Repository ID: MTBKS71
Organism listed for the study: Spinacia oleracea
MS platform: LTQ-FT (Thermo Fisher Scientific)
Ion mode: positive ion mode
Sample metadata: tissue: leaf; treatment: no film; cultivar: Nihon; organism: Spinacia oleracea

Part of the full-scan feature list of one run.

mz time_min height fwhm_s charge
425.250 50.18 7.4e3 14 -
899.792 50.21 8.1e3 47 -
583.416 50.21 7.4e3 12 -
512.417 50.21 7.3e3 10 -
236.184 50.25 1.9e4 10 -
614.276 50.31 1.2e4 12 -
541.283 50.31 1.2e4 54 -
425.273 50.31 7.4e3 12 -
789.773 50.35 1.0e4 14 -
308.002 50.38 2.1e4 17 -
311.995 50.38 8.2e3 10 -
381.036 50.41 8.2e3 62 -
309.998 50.45 2.7e4 29 -
740.525 50.47 1.5e4 122 -
552.841 50.47 1.3e4 21 -
460.701 50.47 1.0e4 23 -
502.580 50.47 9.6e3 23 -
394.887 50.47 9.6e3 17 -
691.034 50.50 1.5e4 33 -
789.751 50.50 1.0e4 69 -
469.355 50.50 9.6e3 81 1
1382.020 50.50 9.1e3 23 -
1121.645 50.50 8.1e3 150 -
236.184 50.53 2.2e4 27 -
619.438 50.53 1.7e4 11 1
607.267 50.53 9.8e3 168 -
618.430 50.53 8.0e3 9 -
893.703 50.53 7.3e3 42 1
1105.672 50.56 1.4e4 54 -
691.057 50.56 1.1e4 11 -
789.778 50.56 7.9e3 9 -
614.258 50.60 1.3e4 19 -
921.376 50.60 9.5e3 19 -
502.573 50.60 9.4e3 21 -
394.883 50.60 9.2e3 34 -
460.694 50.60 7.5e3 44 -
702.215 50.63 2.2e4 22 1
311.995 50.63 9.1e3 13 -
1105.628 50.66 8.0e3 23 -
552.814 50.69 1.3e4 12 -
350.117 50.72 1.5e4 111 -
236.184 50.76 2.2e4 30 -
614.265 50.76 1.4e4 8 -
394.890 50.76 8.3e3 13 -
1382.058 50.79 8.2e3 13 -
691.057 50.82 1.4e4 22 -
460.710 50.82 8.0e3 11 -
425.273 50.82 7.6e3 13 -
309.998 50.85 2.6e4 7 -
811.920 50.85 1.6e4 80 -
614.282 50.85 1.3e4 13 -
552.855 50.85 1.1e4 13 -
552.848 50.85 1.1e4 28 -
921.387 50.85 7.8e3 19 -
1105.668 50.91 1.4e4 20 -
309.998 50.94 2.8e4 7 -
691.086 50.97 1.3e4 11 -
614.301 50.97 1.2e4 6 -
541.282 50.97 1.1e4 20 -
394.911 50.97 7.5e3 7 -
350.117 51.06 1.4e4 60 -
601.427 51.09 1.2e4 11 1
617.422 51.09 1.0e4 14 -
618.430 51.09 8.2e3 13 -
599.411 51.09 7.9e3 14 -
614.246 51.12 1.4e4 5 -
394.875 51.12 9.2e3 11 -
460.686 51.12 8.5e3 9 -
425.252 51.12 8.1e3 7 -
1382.017 51.15 8.7e3 9 -
552.831 51.18 1.2e4 12 -
460.693 51.18 7.9e3 14 -
1218.781 51.18 7.9e3 162 -
614.257 51.21 1.3e4 10 -
789.751 51.21 1.1e4 17 -
381.036 51.21 9.5e3 189 -
691.039 51.27 1.6e4 14 -
732.564 51.27 1.2e4 18 1
614.274 51.32 1.6e4 7 -
691.056 51.32 1.6e4 10 -
552.848 51.32 1.4e4 7 -
789.777 51.32 1.2e4 7 -
502.590 51.32 1.1e4 7 -
425.269 51.32 9.3e3 10 -
236.184 51.35 2.3e4 29 -
1083.690 51.35 1.9e4 402 -
1382.043 51.35 1.2e4 13 -
921.383 51.35 1.0e4 20 -
1215.569 51.35 8.0e3 22 1
1100.716 51.35 7.6e3 105 -
691.037 51.38 1.7e4 42 -
552.838 51.38 1.4e4 25 -
789.759 51.38 1.3e4 62 -
541.282 51.38 1.2e4 24 -
502.581 51.38 1.1e4 22 -
425.262 51.38 9.4e3 18 -
691.009 51.40 7.9e3 10 -
540.614 51.43 2.8e4 34 -
425.254 51.49 9.7e3 14 -
460.691 51.49 9.4e3 17 -
502.572 51.49 9.0e3 14 -
614.248 51.52 1.3e4 12 -
619.438 51.52 1.2e4 15 1
552.824 51.52 1.1e4 15 -
601.427 51.52 1.1e4 17 1
394.878 51.52 9.6e3 28 -
1200.769 51.52 7.5e3 111 -
921.367 51.57 9.1e3 36 -
617.421 51.57 8.1e3 19 1
236.184 51.60 2.1e4 9 -
691.047 51.63 1.6e4 16 -
614.270 51.63 1.5e4 9 -
1105.650 51.63 1.5e4 11 -
789.772 51.63 1.1e4 14 -
921.384 51.63 8.7e3 45 -
1106.674 51.63 7.5e3 166 -
1382.020 51.66 9.0e3 25 -
1123.623 51.72 2.3e4 261 -
541.283 51.72 1.1e4 13 -
236.184 51.75 2.4e4 15 -
614.256 51.75 1.7e4 31 -
789.746 51.75 1.3e4 21 -
552.830 51.75 1.3e4 20 -
1466.032 51.75 1.1e4 190 -
1105.632 51.75 9.8e3 20 -
691.025 51.81 1.2e4 11 -
614.244 51.81 1.1e4 13 -
1491.044 51.81 1.0e4 230 -
789.735 51.81 9.0e3 13 -
540.614 51.87 2.8e4 75 1
855.747 51.87 2.3e4 165 -
792.564 51.87 7.3e3 18 1
614.258 51.94 1.3e4 29 -
1204.858 51.94 7.9e3 94 -
898.790 51.97 2.0e4 253 -
1124.626 51.97 1.5e4 265 -
614.268 51.97 1.3e4 30 -
1230.780 51.97 8.3e3 171 -
1382.060 51.97 7.7e3 31 -
311.995 52.00 1.0e4 112 -
350.118 52.03 1.4e4 28 -
502.586 52.03 8.1e3 47 -
1232.777 52.06 7.7e3 102 -
691.050 52.09 1.4e4 28 -
394.888 52.09 9.3e3 58 -
236.184 52.12 2.3e4 16 -
1464.025 52.12 2.3e4 242 1
1238.290 52.12 1.3e4 174 -
856.750 52.12 1.3e4 159 -
1238.791 52.12 9.6e3 102 -
425.267 52.12 7.3e3 26 -
394.893 52.12 7.3e3 28 -
881.762 52.18 1.1e4 157 1
236.184 52.24 2.0e4 7 -
552.853 52.30 8.8e3 28 -
541.282 52.30 7.3e3 49 -
502.594 52.30 7.3e3 19 -
691.057 52.33 1.2e4 23 -
1490.041 52.33 1.2e4 211 -
614.280 52.33 1.1e4 15 -
1251.297 52.33 8.2e3 173 -
921.403 52.33 7.7e3 19 -
811.921 52.37 1.4e4 139 -
789.786 52.37 8.9e3 19 -
789.758 52.49 1.1e4 8 -
552.839 52.49 1.0e4 86 -
1382.045 52.49 8.5e3 9 -
1126.692 52.53 2.3e4 251 1
350.117 52.56 1.2e4 51 1
789.767 52.56 9.1e3 8 -
1385.403 52.56 7.4e3 81 1
614.247 52.65 1.6e4 21 -
554.177 52.65 1.5e4 12 1
789.738 52.65 1.2e4 15 -
607.257 52.65 1.1e4 15 1
601.427 52.65 7.5e3 25 1
691.027 52.69 1.5e4 19 -
552.821 52.69 1.3e4 12 -
394.874 52.69 1.2e4 8 -
1237.788 52.69 1.0e4 130 -
502.564 52.69 1.0e4 8 -
425.245 52.69 9.3e3 19 -
1106.674 52.69 8.7e3 92 -
921.358 52.69 8.6e3 15 -
368.550 52.69 8.2e3 8 -
956.634 52.75 1.2e4 25 1
615.500 52.75 7.5e3 21 1
541.283 52.78 9.4e3 11 -
1381.999 52.78 7.8e3 17 -
614.233 52.81 1.4e4 11 -
691.014 52.81 1.3e4 15 -
552.814 52.81 1.2e4 11 -
1384.403 52.81 9.5e3 63 -
394.870 52.81 8.8e3 11 -
460.681 52.81 8.4e3 11 -
610.213 52.81 7.9e3 90 1
921.341 52.81 7.7e3 8 -
1370.388 52.84 9.1e3 159 -
899.637 52.88 7.6e3 34 -
792.565 52.91 1.9e4 17 -
